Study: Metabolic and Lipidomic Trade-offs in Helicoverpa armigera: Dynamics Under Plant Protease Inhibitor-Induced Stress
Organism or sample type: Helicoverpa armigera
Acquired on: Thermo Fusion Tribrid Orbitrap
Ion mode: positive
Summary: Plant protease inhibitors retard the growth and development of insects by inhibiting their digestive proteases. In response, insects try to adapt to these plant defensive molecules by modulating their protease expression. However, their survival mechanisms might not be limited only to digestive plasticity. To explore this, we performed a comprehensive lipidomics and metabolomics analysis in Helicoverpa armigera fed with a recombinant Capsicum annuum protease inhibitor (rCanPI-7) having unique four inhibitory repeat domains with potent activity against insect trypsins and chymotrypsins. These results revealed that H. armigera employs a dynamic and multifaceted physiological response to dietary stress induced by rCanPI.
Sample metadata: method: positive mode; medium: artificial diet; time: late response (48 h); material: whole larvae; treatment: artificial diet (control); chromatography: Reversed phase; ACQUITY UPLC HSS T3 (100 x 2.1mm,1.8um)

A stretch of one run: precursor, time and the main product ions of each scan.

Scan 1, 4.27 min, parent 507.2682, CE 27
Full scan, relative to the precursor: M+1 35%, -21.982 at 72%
359.180 ... 2, 507.268 ... 100

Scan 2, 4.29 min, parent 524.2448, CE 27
86.096 ... 2, 104.106 ... 22, 105.110 ... 8, 167.979 ... 4, 184.072 ... 100, 185.075 ... 36, 186.076 ... 26, 339.287 ... 9,
463.216 ... 14, 506.347 ... 7

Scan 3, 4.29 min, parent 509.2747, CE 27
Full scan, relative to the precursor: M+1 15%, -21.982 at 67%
138.091 ... 1, 169.809 ... 1, 180.182 ... 1, 360.185 ... 1, 361.186 ... 1, 401.199 ... 1, 428.473 ... 1, 448.225 ... 1,
453.214 ... 1, 509.275 ... 100

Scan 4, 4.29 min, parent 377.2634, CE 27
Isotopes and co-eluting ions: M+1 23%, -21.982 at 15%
89.059 ... 2, 167.116 ... 1, 225.989 ... 2, 377.263 ... 100

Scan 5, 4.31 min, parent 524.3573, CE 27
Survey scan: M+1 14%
86.096 ... 3, 104.106 ... 21, 105.110 ... 7, 167.978 ... 3, 184.072 ... 100, 185.075 ... 35, 186.076 ... 24, 339.287 ... 7,
463.216 ... 9, 506.347 ... 8, 524.357 ... 12

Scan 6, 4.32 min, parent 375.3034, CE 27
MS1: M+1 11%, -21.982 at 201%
166.802 ... 1, 170.818 ... 1, 206.996 ... 1, 222.957 ... 1, 255.974 ... 1, 343.914 ... 1, 355.818 ... 1, 365.427 ... 1,
375.303 ... 100

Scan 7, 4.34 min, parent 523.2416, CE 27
86.096 ... 2, 104.106 ... 19, 105.110 ... 4, 184.072 ... 100, 185.075 ... 22, 505.345 ... 7

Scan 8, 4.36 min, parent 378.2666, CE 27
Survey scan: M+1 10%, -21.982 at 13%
112.923 ... 4, 148.826 ... 6, 148.839 ... 9, 148.849 ... 10, 148.860 ... 7, 148.870 ... 5, 254.794 ... 4, 347.027 ... 4,
370.137 ... 5, 378.267 ... 100

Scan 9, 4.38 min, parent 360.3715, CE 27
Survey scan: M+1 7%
106.086 ... 1, 342.361 ... 2, 360.372 ... 100

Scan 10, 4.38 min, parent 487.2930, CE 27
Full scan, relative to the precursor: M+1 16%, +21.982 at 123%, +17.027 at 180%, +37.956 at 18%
111.080 ... 4, 133.100 ... 100, 134.104 ... 65, 135.107 ... 15, 149.095 ... 5, 220.933 ... 5, 221.079 ... 3, 282.904 ... 3,
294.263 ... 3, 319.106 ... 18, 375.169 ... 65, 431.232 ... 7, 444.253 ... 8, 487.297 ... 5

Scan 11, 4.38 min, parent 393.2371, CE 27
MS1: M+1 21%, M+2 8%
96.094 ... 7, 99.080 ... 7, 149.173 ... 6, 262.176 ... 11, 263.179 ... 20, 298.808 ... 7, 319.192 ... 11, 337.204 ... 7,
375.285 ... 10, 376.257 ... 100

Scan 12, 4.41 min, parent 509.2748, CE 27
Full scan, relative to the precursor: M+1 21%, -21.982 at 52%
104.106 ... 3, 105.109 ... 1, 127.946 ... 1, 263.987 ... 1, 448.225 ... 1, 448.971 ... 1, 453.213 ... 2, 509.275 ... 100

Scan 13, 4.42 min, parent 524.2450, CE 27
104.106 ... 22, 105.110 ... 6, 167.978 ... 4, 184.072 ... 100, 185.076 ... 25, 186.076 ... 17, 339.287 ... 9, 463.216 ... 11,
506.348 ... 8

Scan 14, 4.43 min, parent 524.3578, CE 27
86.096 ... 4, 104.106 ... 19, 105.110 ... 6, 167.979 ... 4, 184.072 ... 100, 185.075 ... 22, 186.076 ... 15, 339.287 ... 7,
463.216 ... 9, 506.349 ... 7, 524.359 ... 12

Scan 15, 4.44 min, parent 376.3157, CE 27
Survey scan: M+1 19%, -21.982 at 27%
85.105 ... 2, 138.833 ... 2, 139.042 ... 2, 169.854 ... 2, 231.274 ... 2, 323.248 ... 2, 327.316 ... 2, 376.316 ... 100

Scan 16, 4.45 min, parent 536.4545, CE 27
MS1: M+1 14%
104.106 ... 5, 148.837 ... 2, 184.072 ... 52, 219.172 ... 4, 220.176 ... 4, 221.179 ... 2, 247.240 ... 4, 256.262 ... 11,
257.265 ... 18, 258.268 ... 8, 265.251 ... 7, 339.287 ... 7, 518.358 ... 2, 536.454 ... 100

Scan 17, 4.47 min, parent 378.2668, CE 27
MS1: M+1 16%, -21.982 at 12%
89.059 ... 7, 140.067 ... 6, 255.230 ... 18, 378.267 ... 100

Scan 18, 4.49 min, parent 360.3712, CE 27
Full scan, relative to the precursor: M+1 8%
106.086 ... 1, 342.361 ... 3, 360.372 ... 100

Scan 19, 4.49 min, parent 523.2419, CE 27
86.096 ... 3, 104.106 ... 28, 105.110 ... 6, 184.072 ... 100, 185.075 ... 24, 505.344 ... 9, 523.242 ... 5

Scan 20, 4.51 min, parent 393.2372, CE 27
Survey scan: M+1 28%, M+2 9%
148.835 ... 10, 148.846 ... 13, 148.858 ... 8, 155.009 ... 7, 220.934 ... 5, 235.798 ... 5, 357.904 ... 6, 376.257 ... 100

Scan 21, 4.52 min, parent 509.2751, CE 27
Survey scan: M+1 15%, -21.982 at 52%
89.107 ... 1, 104.106 ... 3, 248.873 ... 1, 360.183 ... 1, 361.188 ... 1, 409.342 ... 1, 412.360 ... 1, 448.225 ... 1,
453.213 ... 1, 492.278 ... 1, 509.274 ... 100

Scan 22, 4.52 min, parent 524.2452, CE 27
104.106 ... 14, 105.110 ... 4, 167.978 ... 3, 184.072 ... 100, 185.075 ... 14, 186.076 ... 9, 339.287 ... 7, 463.216 ... 10,
506.347 ... 6

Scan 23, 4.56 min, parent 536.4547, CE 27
86.096 ... 2, 104.106 ... 24, 184.072 ... 92, 219.173 ... 5, 220.176 ... 3, 247.240 ... 7, 256.261 ... 13, 257.265 ... 17,
258.268 ... 7, 265.250 ... 8, 339.286 ... 8, 408.667 ... 3, 518.356 ... 4, 536.454 ... 100

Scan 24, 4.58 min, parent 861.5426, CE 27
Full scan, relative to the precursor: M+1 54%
377.263 ... 5, 507.268 ... 100

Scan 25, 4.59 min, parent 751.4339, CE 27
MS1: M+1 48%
108.907 ... 1, 109.101 ... 1, 141.122 ... 1, 146.041 ... 1, 159.051 ... 1, 165.885 ... 1, 206.003 ... 1, 264.974 ... 1,
328.831 ... 2, 406.953 ... 1, 407.000 ... 1, 407.073 ... 1, 751.434 ... 100

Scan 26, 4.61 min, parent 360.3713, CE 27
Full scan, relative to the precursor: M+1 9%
88.075 ... 1, 106.085 ... 1, 342.361 ... 2, 360.371 ... 100

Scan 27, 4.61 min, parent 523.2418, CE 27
86.096 ... 3, 104.106 ... 31, 105.110 ... 7, 184.072 ... 100, 185.075 ... 23, 505.344 ... 9, 523.241 ... 7

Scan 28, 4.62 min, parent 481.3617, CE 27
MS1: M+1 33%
309.296 ... 1, 339.286 ... 1, 340.290 ... 14, 355.223 ... 1, 481.361 ... 100

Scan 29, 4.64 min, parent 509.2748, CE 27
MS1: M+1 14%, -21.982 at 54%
104.106 ... 1, 111.883 ... 1, 153.041 ... 1, 360.184 ... 1, 361.186 ... 1, 453.213 ... 1, 509.275 ... 100

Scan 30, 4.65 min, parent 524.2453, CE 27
86.096 ... 2, 104.106 ... 11, 105.110 ... 3, 184.072 ... 100, 185.075 ... 8, 186.076 ... 5, 339.286 ... 4, 463.217 ... 5,
506.351 ... 3, 524.245 ... 3

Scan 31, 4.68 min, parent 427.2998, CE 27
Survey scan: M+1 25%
85.028 ... 2, 409.748 ... 1, 427.300 ... 100

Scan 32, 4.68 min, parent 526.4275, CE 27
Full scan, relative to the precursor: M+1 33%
89.059 ... 81, 133.085 ... 100, 173.957 ... 5, 176.971 ... 5, 177.111 ... 27, 184.072 ... 80, 185.075 ... 35, 186.076 ... 16,
239.148 ... 11, 256.261 ... 19, 283.173 ... 7, 323.665 ... 5, 327.199 ... 67, 347.364 ... 5

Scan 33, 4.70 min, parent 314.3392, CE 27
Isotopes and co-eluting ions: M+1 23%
296.329 ... 5, 314.339 ... 100

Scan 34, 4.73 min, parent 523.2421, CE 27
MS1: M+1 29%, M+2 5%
86.096 ... 3, 104.106 ... 25, 105.110 ... 7, 184.072 ... 100, 185.076 ... 22, 505.344 ... 8, 523.242 ... 17

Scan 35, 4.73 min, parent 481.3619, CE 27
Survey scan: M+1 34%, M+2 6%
128.832 ... 1, 266.054 ... 1, 266.255 ... 1, 309.295 ... 1, 339.286 ... 1, 340.290 ... 9, 387.997 ... 1, 428.044 ... 1,
437.020 ... 1, 481.362 ... 100

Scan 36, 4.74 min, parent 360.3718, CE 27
88.075 ... 1, 164.049 ... 1, 327.737 ... 1, 342.362 ... 3, 360.372 ... 100

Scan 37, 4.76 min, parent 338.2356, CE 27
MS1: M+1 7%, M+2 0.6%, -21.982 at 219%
83.085 ... 1, 95.085 ... 1, 97.101 ... 1, 101.059 ... 1, 109.101 ... 1, 111.079 ... 1, 121.100 ... 1, 135.116 ... 1,
149.132 ... 1, 150.098 ... 1, 271.231 ... 1, 303.303 ... 1, 321.313 ... 1, 338.236 ... 100

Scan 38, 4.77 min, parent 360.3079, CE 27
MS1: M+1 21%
85.032 ... 22, 88.904 ... 25, 106.086 ... 24, 129.034 ... 21, 139.110 ... 24, 193.187 ... 25, 203.126 ... 43, 342.362 ... 100

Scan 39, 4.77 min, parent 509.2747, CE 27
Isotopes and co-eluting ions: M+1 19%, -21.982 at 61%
98.111 ... 1, 104.106 ... 1, 110.952 ... 1, 156.965 ... 1, 193.131 ... 1, 196.110 ... 1, 287.330 ... 1, 360.180 ... 1,
407.713 ... 1, 453.213 ... 2, 509.274 ... 100

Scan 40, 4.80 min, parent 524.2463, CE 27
184.072 ... 100

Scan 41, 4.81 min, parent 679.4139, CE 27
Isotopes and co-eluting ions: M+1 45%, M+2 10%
679.278 ... 1, 679.303 ... 1, 679.413 ... 100, 679.522 ... 1, 679.550 ... 1

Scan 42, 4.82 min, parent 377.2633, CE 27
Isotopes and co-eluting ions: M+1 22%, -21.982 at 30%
89.059 ... 18, 117.906 ... 5, 133.085 ... 8, 195.121 ... 8, 201.195 ... 5, 377.263 ... 100

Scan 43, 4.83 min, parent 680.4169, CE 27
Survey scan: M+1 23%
495.262 ... 2, 551.325 ... 3, 607.386 ... 2, 663.448 ... 1, 680.416 ... 100

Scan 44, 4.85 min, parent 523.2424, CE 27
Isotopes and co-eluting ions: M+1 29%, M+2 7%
86.096 ... 2, 104.106 ... 19, 105.110 ... 4, 184.072 ... 100, 185.075 ... 22, 505.344 ... 7, 523.242 ... 12

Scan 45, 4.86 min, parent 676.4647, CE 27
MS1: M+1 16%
267.121 ... 76, 268.124 ... 81, 269.126 ... 34, 323.183 ... 67, 324.186 ... 100, 325.189 ... 60, 416.175 ... 65, 417.178 ... 65,
434.186 ... 34, 435.188 ... 37, 472.238 ... 43, 473.240 ... 62, 528.300 ... 36, 529.303 ... 85

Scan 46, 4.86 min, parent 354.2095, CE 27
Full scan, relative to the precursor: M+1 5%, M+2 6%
91.017 ... 16, 95.085 ... 28, 98.100 ... 19, 103.075 ... 100, 112.839 ... 18, 171.825 ... 20, 202.977 ... 24, 210.119 ... 21,
282.013 ... 21, 284.733 ... 20, 336.324 ... 73, 337.299 ... 22

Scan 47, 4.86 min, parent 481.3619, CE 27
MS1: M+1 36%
89.040 ... 2, 106.936 ... 2, 111.972 ... 2, 147.866 ... 3, 184.178 ... 2, 248.901 ... 2, 305.345 ... 2, 327.113 ... 2,
339.251 ... 3, 339.286 ... 4, 340.290 ... 21, 481.361 ... 100

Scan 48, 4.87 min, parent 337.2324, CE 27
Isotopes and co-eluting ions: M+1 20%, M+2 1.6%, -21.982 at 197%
337.184 ... 1, 337.232 ... 100, 337.280 ... 1

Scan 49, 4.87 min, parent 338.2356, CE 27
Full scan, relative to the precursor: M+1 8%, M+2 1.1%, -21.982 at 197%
81.069 ... 1, 83.085 ... 1, 97.100 ... 1, 101.059 ... 1, 109.100 ... 1, 111.116 ... 1, 121.100 ... 1, 135.116 ... 1,
149.131 ... 1, 163.147 ... 1, 170.842 ... 1, 226.861 ... 1, 303.302 ... 1, 338.236 ... 100

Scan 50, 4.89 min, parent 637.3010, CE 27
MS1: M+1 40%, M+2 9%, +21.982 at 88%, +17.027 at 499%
337.021 ... 7, 393.083 ... 11, 469.114 ... 7, 525.176 ... 47, 581.238 ... 100, 637.300 ... 14

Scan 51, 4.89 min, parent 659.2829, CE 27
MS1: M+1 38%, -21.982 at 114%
89.059 ... 1, 133.085 ... 1, 659.282 ... 100

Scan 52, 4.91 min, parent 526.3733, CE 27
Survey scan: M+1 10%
89.059 ... 9, 133.085 ... 13, 177.111 ... 3, 184.072 ... 100, 185.075 ... 40, 186.076 ... 27, 327.199 ... 7, 508.364 ... 2,
526.371 ... 3

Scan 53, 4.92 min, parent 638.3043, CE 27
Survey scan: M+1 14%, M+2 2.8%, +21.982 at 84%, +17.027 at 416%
337.021 ... 6, 338.024 ... 2, 393.083 ... 6, 394.087 ... 6, 469.114 ... 3, 470.117 ... 5, 525.176 ... 13, 526.179 ... 40,
581.239 ... 13, 582.242 ... 100, 638.304 ... 17

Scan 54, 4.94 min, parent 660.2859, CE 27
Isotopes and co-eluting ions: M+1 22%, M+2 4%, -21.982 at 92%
173.497 ... 2, 660.286 ... 100

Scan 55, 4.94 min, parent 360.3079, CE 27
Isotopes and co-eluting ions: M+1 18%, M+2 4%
98.079 ... 39, 136.979 ... 40, 199.808 ... 43, 203.126 ... 49, 212.999 ... 45, 342.361 ... 100

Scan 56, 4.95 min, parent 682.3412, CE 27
146.980 ... 10, 148.835 ... 3, 148.846 ... 5, 148.855 ... 2, 148.867 ... 2, 184.072 ... 3, 341.302 ... 4, 487.276 ... 17,
525.176 ... 18, 546.349 ... 22, 553.331 ... 2, 581.238 ... 100, 637.301 ... 71

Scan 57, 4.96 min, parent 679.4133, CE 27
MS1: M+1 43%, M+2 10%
679.277 ... 1, 679.304 ... 1, 679.413 ... 100, 679.551 ... 1

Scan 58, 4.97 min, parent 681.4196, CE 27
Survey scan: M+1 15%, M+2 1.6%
496.266 ... 1, 552.327 ... 1, 608.391 ... 1, 664.456 ... 1, 681.420 ... 100

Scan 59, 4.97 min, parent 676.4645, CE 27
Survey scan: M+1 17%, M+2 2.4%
267.121 ... 77, 268.124 ... 71, 269.126 ... 32, 323.183 ... 72, 324.186 ... 100, 325.189 ... 58, 416.175 ... 63, 417.178 ... 60,
434.186 ... 34, 435.188 ... 40, 472.238 ... 40, 473.240 ... 60, 528.300 ... 34, 529.303 ... 80

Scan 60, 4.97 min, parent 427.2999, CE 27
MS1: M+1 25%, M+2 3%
324.323 ... 3, 427.300 ... 100
